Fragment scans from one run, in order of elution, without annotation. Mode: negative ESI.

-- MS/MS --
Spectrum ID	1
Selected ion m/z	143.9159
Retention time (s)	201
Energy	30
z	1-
M/Z & relative abundance \\
99.9261 & 999 \\
143.9160 & 297 \\

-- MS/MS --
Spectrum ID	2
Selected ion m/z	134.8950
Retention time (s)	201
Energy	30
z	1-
M/Z & relative abundance \\
52.8007 & 79 \\
55.5186 & 69 \\
61.4072 & 76 \\
96.1563 & 66 \\
111.0797 & 69 \\
134.8951 & 999 \\

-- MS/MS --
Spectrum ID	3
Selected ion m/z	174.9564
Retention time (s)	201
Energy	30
M/Z & relative abundance \\
44.9983 & 222 \\
112.0487 & 47 \\
118.9666 & 79 \\
130.0596 & 53 \\
146.9615 & 999 \\
174.9564 & 96 \\

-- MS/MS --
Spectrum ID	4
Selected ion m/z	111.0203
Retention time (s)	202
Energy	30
M/Z & relative abundance \\
41.9987 & 319 \\
111.0202 & 999 \\

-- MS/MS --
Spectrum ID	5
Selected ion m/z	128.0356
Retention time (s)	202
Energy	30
M/Z & relative abundance \\
128.0356 & 999 \\

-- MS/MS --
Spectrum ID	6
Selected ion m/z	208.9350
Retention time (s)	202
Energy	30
M/Z & relative abundance \\
72.6886 & 942 \\
81.1905 & 916 \\
86.4182 & 999 \\
108.0618 & 845 \\
128.5659 & 875 \\

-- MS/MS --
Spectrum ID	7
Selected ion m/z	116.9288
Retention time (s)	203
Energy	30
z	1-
M/Z & relative abundance \\
73.0297 & 22 \\
99.9261 & 19 \\
116.9289 & 999 \\

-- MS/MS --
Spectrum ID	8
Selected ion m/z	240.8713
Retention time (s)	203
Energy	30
M/Z & relative abundance \\
181.8451 & 136 \\
239.2377 & 133 \\
240.8716 & 999 \\

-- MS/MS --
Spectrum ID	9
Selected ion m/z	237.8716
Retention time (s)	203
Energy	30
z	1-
M/Z & relative abundance \\
54.9208 & 446 \\
125.0622 & 480 \\
143.1120 & 505 \\
194.9079 & 859 \\
237.8724 & 999 \\

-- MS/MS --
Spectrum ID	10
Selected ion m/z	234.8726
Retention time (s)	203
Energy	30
M/Z & relative abundance \\
58.8563 & 277 \\
106.6434 & 301 \\
162.8044 & 304 \\
175.2339 & 282 \\
182.4502 & 321 \\
227.2677 & 319 \\
234.8729 & 999 \\

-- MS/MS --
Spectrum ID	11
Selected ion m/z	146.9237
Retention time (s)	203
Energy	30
M/Z & relative abundance \\
53.4026 & 365 \\
102.9341 & 799 \\
118.9671 & 999 \\
130.9396 & 402 \\

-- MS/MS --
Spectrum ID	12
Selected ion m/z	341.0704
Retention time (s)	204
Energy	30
M/Z & relative abundance \\
52.5689 & 175 \\
94.0031 & 159 \\
133.7359 & 156 \\
341.0712 & 999 \\

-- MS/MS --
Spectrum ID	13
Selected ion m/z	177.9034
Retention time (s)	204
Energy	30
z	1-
M/Z & relative abundance \\
54.1052 & 307 \\
60.4134 & 334 \\
73.6759 & 333 \\
133.5267 & 311 \\
168.0573 & 301 \\
177.9040 & 999 \\

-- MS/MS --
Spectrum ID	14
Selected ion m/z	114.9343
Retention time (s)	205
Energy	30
M/Z & relative abundance \\
53.1578 & 110 \\
54.1518 & 122 \\
58.9451 & 100 \\
78.8423 & 114 \\
114.9346 & 999 \\

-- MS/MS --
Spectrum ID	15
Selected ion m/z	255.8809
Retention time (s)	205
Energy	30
M/Z & relative abundance \\
83.8760 & 573 \\
227.9684 & 622 \\
237.8720 & 644 \\
255.8812 & 999 \\

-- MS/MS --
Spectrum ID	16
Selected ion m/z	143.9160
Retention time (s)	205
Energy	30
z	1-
M/Z & relative abundance \\
99.9260 & 999 \\
143.9160 & 294 \\

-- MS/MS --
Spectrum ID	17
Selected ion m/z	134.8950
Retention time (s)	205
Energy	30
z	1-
M/Z & relative abundance \\
70.7956 & 55 \\
81.5798 & 60 \\
88.1838 & 62 \\
102.0672 & 52 \\
126.7879 & 58 \\
134.8951 & 999 \\

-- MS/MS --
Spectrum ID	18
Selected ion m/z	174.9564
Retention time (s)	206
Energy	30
M/Z & relative abundance \\
44.9983 & 223 \\
112.0488 & 43 \\
118.9665 & 77 \\
130.0594 & 54 \\
146.9616 & 999 \\
174.9563 & 95 \\

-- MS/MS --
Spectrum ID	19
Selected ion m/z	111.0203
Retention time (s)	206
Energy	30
M/Z & relative abundance \\
41.9987 & 422 \\
104.0519 & 175 \\
111.0205 & 999 \\

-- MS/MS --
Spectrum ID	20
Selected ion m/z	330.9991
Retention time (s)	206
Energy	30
M/Z & relative abundance \\
111.0451 & 872 \\
213.0923 & 791 \\
213.9884 & 999 \\
293.8658 & 849 \\

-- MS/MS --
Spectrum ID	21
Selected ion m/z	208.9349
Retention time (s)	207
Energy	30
M/Z & relative abundance \\
59.0616 & 905 \\
67.4867 & 930 \\
93.4584 & 876 \\
134.0374 & 999 \\
165.6650 & 987 \\

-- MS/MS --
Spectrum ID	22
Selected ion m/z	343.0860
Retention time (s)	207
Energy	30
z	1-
M/Z & relative abundance \\
75.4887 & 296 \\
146.8799 & 299 \\
160.7247 & 262 \\
220.1477 & 271 \\
324.5075 & 250 \\
343.0873 & 999 \\

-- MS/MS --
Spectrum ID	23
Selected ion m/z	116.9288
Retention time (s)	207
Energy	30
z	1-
M/Z & relative abundance \\
73.0297 & 22 \\
99.9260 & 21 \\
116.9288 & 999 \\

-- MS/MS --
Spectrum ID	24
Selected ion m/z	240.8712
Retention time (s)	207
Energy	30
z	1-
M/Z & relative abundance \\
239.8735 & 261 \\
240.8719 & 999 \\

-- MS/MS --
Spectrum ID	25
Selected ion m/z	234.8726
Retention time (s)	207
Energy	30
M/Z & relative abundance \\
50.4253 & 262 \\
94.4950 & 264 \\
100.2862 & 261 \\
101.1711 & 270 \\
105.6210 & 254 \\
139.2874 & 277 \\
145.5512 & 250 \\
234.8732 & 999 \\

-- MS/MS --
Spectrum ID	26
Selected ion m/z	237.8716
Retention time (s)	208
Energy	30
M/Z & relative abundance \\
73.9026 & 272 \\
73.9081 & 253 \\
119.1334 & 265 \\
237.8720 & 999 \\

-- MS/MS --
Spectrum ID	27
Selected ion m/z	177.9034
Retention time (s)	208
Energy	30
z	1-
M/Z & relative abundance \\
42.1928 & 352 \\
48.8577 & 341 \\
56.8374 & 344 \\
104.6556 & 343 \\
112.6516 & 349 \\
177.9042 & 999 \\

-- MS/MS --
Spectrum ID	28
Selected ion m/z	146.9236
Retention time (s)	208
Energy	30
M/Z & relative abundance \\
43.3292 & 504 \\
58.6520 & 722 \\
88.6477 & 433 \\
102.9345 & 916 \\
118.9667 & 999 \\
122.7542 & 450 \\
136.4389 & 433 \\

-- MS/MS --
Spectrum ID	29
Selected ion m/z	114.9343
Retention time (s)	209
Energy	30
M/Z & relative abundance \\
44.7227 & 105 \\
47.0120 & 101 \\
53.8730 & 115 \\
56.3029 & 119 \\
70.5497 & 98 \\
71.0142 & 236 \\
91.3684 & 110 \\
114.9343 & 999 \\

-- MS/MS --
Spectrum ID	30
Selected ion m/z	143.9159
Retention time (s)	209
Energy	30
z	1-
M/Z & relative abundance \\
99.9260 & 999 \\
143.9160 & 299 \\

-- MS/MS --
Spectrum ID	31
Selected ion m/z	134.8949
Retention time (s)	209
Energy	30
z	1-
M/Z & relative abundance \\
59.4355 & 48 \\
63.8769 & 48 \\
64.2880 & 56 \\
86.6406 & 43 \\
117.5019 & 44 \\
134.8950 & 999 \\

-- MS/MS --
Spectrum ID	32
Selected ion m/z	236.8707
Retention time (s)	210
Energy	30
M/Z & relative abundance \\
165.1912 & 394 \\
209.1184 & 390 \\
218.8217 & 415 \\
236.8710 & 999 \\

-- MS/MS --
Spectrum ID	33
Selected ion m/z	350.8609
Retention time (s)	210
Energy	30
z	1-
M/Z & relative abundance \\
116.9287 & 999 \\
146.8266 & 596 \\
229.7015 & 639 \\
292.7927 & 592 \\

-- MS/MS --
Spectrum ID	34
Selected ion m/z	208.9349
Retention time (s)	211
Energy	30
M/Z & relative abundance \\
70.0444 & 999 \\
73.3960 & 947 \\
189.7914 & 933 \\

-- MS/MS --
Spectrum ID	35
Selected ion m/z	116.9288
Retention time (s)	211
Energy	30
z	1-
M/Z & relative abundance \\
73.0296 & 19 \\
99.9259 & 22 \\
116.9288 & 999 \\

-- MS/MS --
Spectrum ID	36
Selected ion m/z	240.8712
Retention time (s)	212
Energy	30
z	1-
M/Z & relative abundance \\
51.2931 & 173 \\
58.6754 & 195 \\
71.9145 & 151 \\
128.3090 & 143 \\
192.4962 & 159 \\
240.8716 & 999 \\

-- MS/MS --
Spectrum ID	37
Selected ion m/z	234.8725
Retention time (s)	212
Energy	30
M/Z & relative abundance \\
51.9292 & 318 \\
173.1644 & 309 \\
178.9652 & 276 \\
234.8729 & 999 \\

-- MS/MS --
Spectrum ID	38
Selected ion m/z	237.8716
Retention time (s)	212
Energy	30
M/Z & relative abundance \\
64.1195 & 296 \\
237.8719 & 999 \\

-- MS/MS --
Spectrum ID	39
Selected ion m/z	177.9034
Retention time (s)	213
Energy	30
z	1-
M/Z & relative abundance \\
52.0105 & 385 \\
72.9137 & 350 \\
73.0649 & 425 \\
177.9037 & 999 \\

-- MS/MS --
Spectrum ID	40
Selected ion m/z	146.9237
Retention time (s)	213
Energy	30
M/Z & relative abundance \\
44.9983 & 460 \\
45.8651 & 364 \\
47.8195 & 416 \\
72.4319 & 351 \\
78.7307 & 332 \\
102.9339 & 906 \\
118.9672 & 999 \\

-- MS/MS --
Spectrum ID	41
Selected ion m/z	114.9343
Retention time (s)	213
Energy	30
M/Z & relative abundance \\
53.6084 & 88 \\
71.0142 & 130 \\
79.1085 & 99 \\
114.9344 & 999 \\

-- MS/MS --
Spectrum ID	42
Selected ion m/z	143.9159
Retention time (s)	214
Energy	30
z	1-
M/Z & relative abundance \\
99.9260 & 999 \\
143.9158 & 283 \\

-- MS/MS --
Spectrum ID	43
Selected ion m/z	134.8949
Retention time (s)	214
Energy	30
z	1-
M/Z & relative abundance \\
134.0485 & 55 \\
134.8950 & 999 \\
135.0316 & 90 \\
135.0457 & 52 \\

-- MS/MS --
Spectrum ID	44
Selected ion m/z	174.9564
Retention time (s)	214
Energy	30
M/Z & relative abundance \\
44.9983 & 216 \\
118.9664 & 81 \\
130.0596 & 45 \\
146.9615 & 999 \\
174.9566 & 83 \\

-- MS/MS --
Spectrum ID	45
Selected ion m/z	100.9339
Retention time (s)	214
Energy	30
M/Z & relative abundance \\
57.0348 & 466 \\
59.0141 & 278 \\
73.0296 & 999 \\
100.9343 & 787 \\

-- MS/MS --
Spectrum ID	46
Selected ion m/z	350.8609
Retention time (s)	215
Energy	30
M/Z & relative abundance \\
50.5962 & 477 \\
51.4891 & 400 \\
57.0457 & 463 \\
83.2996 & 478 \\
116.9291 & 999 \\
121.7707 & 450 \\
235.5232 & 445 \\
347.8097 & 516 \\

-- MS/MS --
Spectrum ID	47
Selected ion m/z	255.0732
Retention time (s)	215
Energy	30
M/Z & relative abundance \\
59.9987 & 896 \\
104.1100 & 999 \\
107.0212 & 934 \\
124.1359 & 907 \\
172.9890 & 843 \\

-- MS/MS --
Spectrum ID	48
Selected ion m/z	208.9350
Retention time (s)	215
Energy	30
M/Z & relative abundance \\
64.4271 & 849 \\
82.0917 & 860 \\
98.6125 & 858 \\
106.3421 & 893 \\
155.7854 & 816 \\
156.8104 & 825 \\
181.2472 & 999 \\

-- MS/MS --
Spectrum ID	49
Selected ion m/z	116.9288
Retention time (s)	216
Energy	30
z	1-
M/Z & relative abundance \\
73.0297 & 17 \\
99.9260 & 19 \\
116.9288 & 999 \\

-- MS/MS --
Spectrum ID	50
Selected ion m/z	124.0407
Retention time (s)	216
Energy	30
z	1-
M/Z & relative abundance \\
94.0307 & 371 \\
104.8746 & 239 \\
105.9630 & 271 \\
124.0413 & 999 \\

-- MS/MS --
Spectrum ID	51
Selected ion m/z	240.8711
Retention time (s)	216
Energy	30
M/Z & relative abundance \\
53.1804 & 231 \\
59.4037 & 283 \\
87.5886 & 208 \\
117.3392 & 247 \\
122.3281 & 216 \\
129.6402 & 209 \\
160.0587 & 218 \\
236.1006 & 244 \\
240.8722 & 999 \\

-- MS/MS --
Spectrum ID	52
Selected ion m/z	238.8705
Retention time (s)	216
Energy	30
M/Z & relative abundance \\
59.3218 & 289 \\
60.5396 & 296 \\
94.1344 & 243 \\
193.0829 & 324 \\
196.7601 & 337 \\
238.8708 & 999 \\

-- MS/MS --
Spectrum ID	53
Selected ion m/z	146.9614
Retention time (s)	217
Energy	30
M/Z & relative abundance \\
44.9984 & 582 \\
55.9402 & 301 \\
102.9342 & 999 \\
118.9667 & 728 \\

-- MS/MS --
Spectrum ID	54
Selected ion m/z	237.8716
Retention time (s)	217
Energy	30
M/Z & relative abundance \\
71.9490 & 293 \\
128.1317 & 328 \\
189.9295 & 280 \\
237.8721 & 999 \\

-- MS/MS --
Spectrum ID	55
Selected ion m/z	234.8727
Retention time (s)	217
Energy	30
M/Z & relative abundance \\
61.9974 & 260 \\
84.1002 & 265 \\
171.8389 & 249 \\
234.8730 & 999 \\

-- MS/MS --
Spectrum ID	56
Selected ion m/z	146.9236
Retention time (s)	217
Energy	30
M/Z & relative abundance \\
44.9983 & 810 \\
102.9340 & 956 \\
118.9664 & 999 \\
134.9195 & 528 \\

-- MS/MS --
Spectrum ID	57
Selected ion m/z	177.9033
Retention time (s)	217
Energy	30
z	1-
M/Z & relative abundance \\
177.9028 & 999 \\

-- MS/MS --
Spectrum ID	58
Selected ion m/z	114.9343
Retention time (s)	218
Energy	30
M/Z & relative abundance \\
44.1183 & 92 \\
47.3581 & 87 \\
50.6235 & 86 \\
71.0145 & 171 \\
114.9344 & 999 \\

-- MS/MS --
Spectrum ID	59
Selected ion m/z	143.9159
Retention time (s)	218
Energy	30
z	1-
M/Z & relative abundance \\
99.9261 & 999 \\
143.9158 & 293 \\

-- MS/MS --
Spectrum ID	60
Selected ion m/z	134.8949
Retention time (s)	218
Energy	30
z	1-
M/Z & relative abundance \\
50.0385 & 48 \\
111.8590 & 51 \\
134.8951 & 999 \\

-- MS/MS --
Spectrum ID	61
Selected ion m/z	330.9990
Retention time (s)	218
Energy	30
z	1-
M/Z & relative abundance \\
51.1505 & 957 \\
68.4710 & 915 \\
86.4851 & 999 \\
119.8342 & 887 \\

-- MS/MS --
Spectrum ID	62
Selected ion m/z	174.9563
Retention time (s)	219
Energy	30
M/Z & relative abundance \\
44.9983 & 193 \\
112.0489 & 43 \\
118.9665 & 79 \\
130.0592 & 51 \\
146.9615 & 999 \\
174.9565 & 83 \\

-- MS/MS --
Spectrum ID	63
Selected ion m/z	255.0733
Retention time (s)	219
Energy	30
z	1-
M/Z & relative abundance \\
66.0816 & 999 \\
81.0564 & 928 \\
98.0062 & 835 \\
127.0960 & 903 \\
129.8623 & 828 \\
144.8449 & 864 \\

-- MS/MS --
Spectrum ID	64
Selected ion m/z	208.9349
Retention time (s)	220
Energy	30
M/Z & relative abundance \\
51.0836 & 807 \\
53.2011 & 999 \\
57.0003 & 900 \\
175.3482 & 736 \\

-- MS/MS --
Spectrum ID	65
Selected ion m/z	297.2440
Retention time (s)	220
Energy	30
M/Z & relative abundance \\
58.5733 & 321 \\
297.2435 & 999 \\

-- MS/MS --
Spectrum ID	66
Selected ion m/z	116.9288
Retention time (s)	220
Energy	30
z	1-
M/Z & relative abundance \\
73.0297 & 19 \\
99.9260 & 20 \\
116.9288 & 999 \\

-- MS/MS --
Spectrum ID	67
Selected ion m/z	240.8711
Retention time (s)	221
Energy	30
M/Z & relative abundance \\
64.0057 & 175 \\
88.9974 & 185 \\
113.4159 & 208 \\
240.8723 & 999 \\

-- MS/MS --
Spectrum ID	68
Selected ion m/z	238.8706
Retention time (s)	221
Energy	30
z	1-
M/Z & relative abundance \\
50.1858 & 257 \\
57.1173 & 255 \\
69.3074 & 395 \\
118.4668 & 285 \\
190.3040 & 280 \\
202.6888 & 320 \\
238.8706 & 999 \\

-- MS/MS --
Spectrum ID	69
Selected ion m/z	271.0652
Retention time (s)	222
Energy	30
M/Z & relative abundance \\
96.9605 & 999 \\
114.9346 & 502 \\
136.0361 & 258 \\
218.9383 & 248 \\

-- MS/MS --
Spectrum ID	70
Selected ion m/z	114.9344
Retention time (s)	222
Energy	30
M/Z & relative abundance \\
42.9865 & 89 \\
104.0783 & 103 \\
114.9345 & 999 \\

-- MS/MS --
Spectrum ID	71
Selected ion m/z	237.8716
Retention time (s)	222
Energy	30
M/Z & relative abundance \\
84.5883 & 315 \\
96.5012 & 273 \\
194.9058 & 359 \\
237.8723 & 999 \\

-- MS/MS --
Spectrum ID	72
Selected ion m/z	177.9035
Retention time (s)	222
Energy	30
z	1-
M/Z & relative abundance \\
44.9984 & 445 \\
61.9262 & 435 \\
138.8541 & 449 \\
177.9030 & 999 \\

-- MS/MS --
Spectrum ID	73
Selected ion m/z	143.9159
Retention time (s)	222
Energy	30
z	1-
M/Z & relative abundance \\
99.9261 & 999 \\
143.9160 & 299 \\

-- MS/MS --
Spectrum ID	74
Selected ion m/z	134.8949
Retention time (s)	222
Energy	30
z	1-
M/Z & relative abundance \\
54.8041 & 43 \\
59.6842 & 48 \\
66.2438 & 46 \\
118.6928 & 46 \\
134.8950 & 999 \\

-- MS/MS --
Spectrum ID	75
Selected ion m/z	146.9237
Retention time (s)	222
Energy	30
M/Z & relative abundance \\
44.9982 & 555 \\
52.1219 & 368 \\
56.1210 & 293 \\
59.4218 & 354 \\
74.2644 & 337 \\
85.7614 & 323 \\
102.9339 & 595 \\
109.6381 & 360 \\
118.9672 & 999 \\

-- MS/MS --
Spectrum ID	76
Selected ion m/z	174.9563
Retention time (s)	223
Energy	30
M/Z & relative abundance \\
44.9983 & 216 \\
112.0488 & 46 \\
118.9665 & 85 \\
130.0594 & 54 \\
146.9616 & 999 \\
174.9564 & 84 \\

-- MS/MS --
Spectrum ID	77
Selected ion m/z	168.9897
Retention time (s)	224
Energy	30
M/Z & relative abundance \\
51.9798 & 200 \\
118.8812 & 212 \\
125.0245 & 999 \\
168.9901 & 628 \\

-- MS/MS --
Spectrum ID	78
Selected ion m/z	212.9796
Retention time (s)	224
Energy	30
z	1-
M/Z & relative abundance \\
50.0262 & 999 \\
66.1744 & 936 \\

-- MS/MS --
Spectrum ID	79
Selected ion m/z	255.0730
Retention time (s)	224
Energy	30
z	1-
M/Z & relative abundance \\
116.1420 & 949 \\
130.8254 & 914 \\
170.1212 & 999 \\

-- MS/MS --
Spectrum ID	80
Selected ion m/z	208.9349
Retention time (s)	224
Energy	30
M/Z & relative abundance \\
50.3729 & 999 \\
53.2241 & 877 \\
118.6417 & 880 \\

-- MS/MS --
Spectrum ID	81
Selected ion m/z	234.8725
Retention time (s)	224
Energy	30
M/Z & relative abundance \\
54.2990 & 388 \\
89.1902 & 411 \\
94.5965 & 391 \\
100.4519 & 477 \\
123.4874 & 383 \\
162.7818 & 409 \\
224.4775 & 453 \\
234.8730 & 999 \\

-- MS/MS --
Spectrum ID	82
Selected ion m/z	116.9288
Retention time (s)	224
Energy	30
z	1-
M/Z & relative abundance \\
73.0297 & 17 \\
99.9260 & 22 \\
116.9288 & 999 \\

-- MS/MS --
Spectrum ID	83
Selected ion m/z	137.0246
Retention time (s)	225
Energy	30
M/Z & relative abundance \\
93.0352 & 591 \\
132.8257 & 187 \\
137.0252 & 999 \\

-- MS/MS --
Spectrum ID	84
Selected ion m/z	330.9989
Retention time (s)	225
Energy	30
M/Z & relative abundance \\
69.1233 & 983 \\
85.5693 & 879 \\
132.1698 & 981 \\
149.5329 & 999 \\
166.0849 & 990 \\

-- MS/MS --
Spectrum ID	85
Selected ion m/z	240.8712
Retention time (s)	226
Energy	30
M/Z & relative abundance \\
64.0176 & 225 \\
88.1122 & 182 \\
186.2045 & 185 \\
222.8554 & 164 \\
240.8708 & 999 \\

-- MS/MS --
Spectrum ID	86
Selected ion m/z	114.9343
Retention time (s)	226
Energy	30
M/Z & relative abundance \\
71.0142 & 234 \\
74.8748 & 80 \\
109.0211 & 79 \\
114.9344 & 999 \\

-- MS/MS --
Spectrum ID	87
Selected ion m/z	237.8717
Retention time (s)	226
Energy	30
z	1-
M/Z & relative abundance \\
144.2826 & 467 \\
182.3374 & 566 \\
237.8719 & 999 \\

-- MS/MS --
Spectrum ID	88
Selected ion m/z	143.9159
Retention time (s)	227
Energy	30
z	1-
M/Z & relative abundance \\
99.9261 & 999 \\
143.9159 & 279 \\

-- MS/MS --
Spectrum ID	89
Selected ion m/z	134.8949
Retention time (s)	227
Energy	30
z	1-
M/Z & relative abundance \\
49.9468 & 43 \\
134.8951 & 999 \\

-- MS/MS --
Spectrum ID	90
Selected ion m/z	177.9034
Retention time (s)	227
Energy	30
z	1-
M/Z & relative abundance \\
68.5604 & 443 \\
70.1836 & 518 \\
155.8855 & 455 \\
177.9037 & 999 \\

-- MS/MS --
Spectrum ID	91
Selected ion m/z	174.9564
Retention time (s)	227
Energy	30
M/Z & relative abundance \\
44.9983 & 187 \\
112.0489 & 46 \\
118.9665 & 79 \\
130.0593 & 57 \\
146.9615 & 999 \\
174.9563 & 80 \\

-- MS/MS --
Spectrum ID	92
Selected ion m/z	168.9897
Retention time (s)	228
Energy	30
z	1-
M/Z & relative abundance \\
48.0064 & 42 \\
81.0350 & 41 \\
125.0248 & 999 \\
125.0974 & 62 \\
168.9899 & 896 \\

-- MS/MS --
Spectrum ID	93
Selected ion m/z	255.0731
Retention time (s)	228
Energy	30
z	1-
M/Z & relative abundance \\
98.0253 & 428 \\
237.8696 & 999 \\

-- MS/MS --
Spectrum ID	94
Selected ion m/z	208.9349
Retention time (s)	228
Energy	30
M/Z & relative abundance \\
56.8835 & 822 \\
64.8634 & 816 \\
65.1417 & 768 \\
70.0840 & 741 \\
81.0850 & 999 \\
107.4948 & 761 \\
114.9258 & 730 \\
130.6333 & 746 \\

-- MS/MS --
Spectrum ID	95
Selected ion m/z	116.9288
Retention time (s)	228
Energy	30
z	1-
M/Z & relative abundance \\
73.0297 & 17 \\
99.9259 & 18 \\
116.9288 & 999 \\

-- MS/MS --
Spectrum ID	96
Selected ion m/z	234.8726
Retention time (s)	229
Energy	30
M/Z & relative abundance \\
54.9261 & 340 \\
163.9622 & 324 \\
234.8737 & 999 \\

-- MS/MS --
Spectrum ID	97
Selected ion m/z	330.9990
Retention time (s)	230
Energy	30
M/Z & relative abundance \\
74.6798 & 787 \\
75.1759 & 738 \\
101.1694 & 797 \\
106.2701 & 862 \\
119.0072 & 723 \\
120.2220 & 999 \\
246.1079 & 799 \\

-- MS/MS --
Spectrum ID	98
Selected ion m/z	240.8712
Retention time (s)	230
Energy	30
M/Z & relative abundance \\
78.0162 & 182 \\
97.6010 & 206 \\
114.1593 & 186 \\
120.7134 & 190 \\
161.4873 & 210 \\
179.6973 & 180 \\
240.8705 & 999 \\

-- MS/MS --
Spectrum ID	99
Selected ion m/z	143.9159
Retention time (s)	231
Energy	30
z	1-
M/Z & relative abundance \\
99.9261 & 999 \\
143.9160 & 290 \\

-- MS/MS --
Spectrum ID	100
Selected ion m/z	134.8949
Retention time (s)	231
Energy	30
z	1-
M/Z & relative abundance \\
72.0999 & 31 \\
74.0969 & 31 \\
134.8951 & 999 \\

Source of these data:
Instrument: Thermo Orbitrap Exploris 120
This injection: treatment: psychrophilic isolate inoculated, 6.5 C for 10 days; group: psychrophile; material: sterilized milk culture; method: negative ion mode; strain: isolate B61; chromatography: Reversed phase; ACQUITY UPLC HSS T3 (150 x 2.1mm,1.8um)
Project: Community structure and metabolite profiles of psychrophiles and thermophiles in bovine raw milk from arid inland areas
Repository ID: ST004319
